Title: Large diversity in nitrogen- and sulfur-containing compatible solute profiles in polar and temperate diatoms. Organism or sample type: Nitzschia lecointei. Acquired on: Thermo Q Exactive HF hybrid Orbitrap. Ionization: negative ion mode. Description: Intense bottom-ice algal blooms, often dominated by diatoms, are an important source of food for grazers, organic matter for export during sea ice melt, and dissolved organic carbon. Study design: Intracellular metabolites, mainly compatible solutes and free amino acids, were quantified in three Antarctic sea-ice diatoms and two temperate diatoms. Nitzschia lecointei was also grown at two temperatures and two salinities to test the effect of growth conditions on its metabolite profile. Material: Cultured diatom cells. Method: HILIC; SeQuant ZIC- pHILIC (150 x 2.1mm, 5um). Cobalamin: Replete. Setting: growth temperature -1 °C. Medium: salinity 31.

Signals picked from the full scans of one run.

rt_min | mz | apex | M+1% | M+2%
2.46 | 96.008 | 1.4e5 | - | -
2.49 | 169.008 | 2.6e5 | - | -
2.49 | 131.070 | 2.2e5 | - | -
2.49 | 239.140 | 1.2e5 | - | -
2.49 | 154.947 | 1.1e5 | - | -
2.51 | 318.102 | 3.1e5 | - | -
2.51 | 297.153 | 1.2e5 | - | -
2.51 | 235.121 | 8.5e4 | - | -
2.51 | 187.134 | 7.2e4 | - | -
2.52 | 154.087 | 1.9e5 | - | -
2.54 | 163.062 | 2.2e5 | - | -
2.55 | 115.039 | 5.1e5 | - | -
2.55 | 135.044 | 2.2e5 | - | -
2.57 | 111.055 | 2.5e5 | - | -
2.57 | 107.024 | 1.5e5 | - | -
2.57 | 124.051 | 1.3e5 | - | -
2.58 | 91.029 | 6.1e5 | - | -
2.58 | 82.040 | 6.0e5 | - | -
2.58 | 99.019 | 2.6e5 | - | -
2.58 | 60.967 | 2.4e5 | - | -
2.58 | 150.066 | 2.2e5 | - | -
2.60 | 349.202 | 4.9e5 | - | -
2.60 | 155.071 | 3.9e5 | - | -
2.60 | 183.102 | 3.4e5 | - | -
2.60 | 60.980 | 2.4e5 | - | -
2.62 | 149.096 | 5.4e5 | - | -
2.62 | 61.027 | 2.8e5 | - | -
2.62 | 157.086 | 2.0e5 | - | -
2.62 | 109.065 | 1.9e5 | - | -
2.63 | 167.087 | 2.5e5 | - | -
2.65 | 350.206 | 1.6e5 | - | -
2.65 | 173.082 | 1.0e5 | - | -
2.66 | 173.118 | 5.1e5 | - | -
2.66 | 265.158 | 1.6e5 | - | -
2.66 | 269.140 | 1.6e5 | - | -
2.66 | 297.153 | 1.5e5 | - | -
2.68 | 74.990 | 6.4e5 | - | -
2.68 | 365.197 | 5.5e5 | - | -
2.68 | 307.155 | 5.4e5 | - | -
2.68 | 312.171 | 5.2e5 | - | -
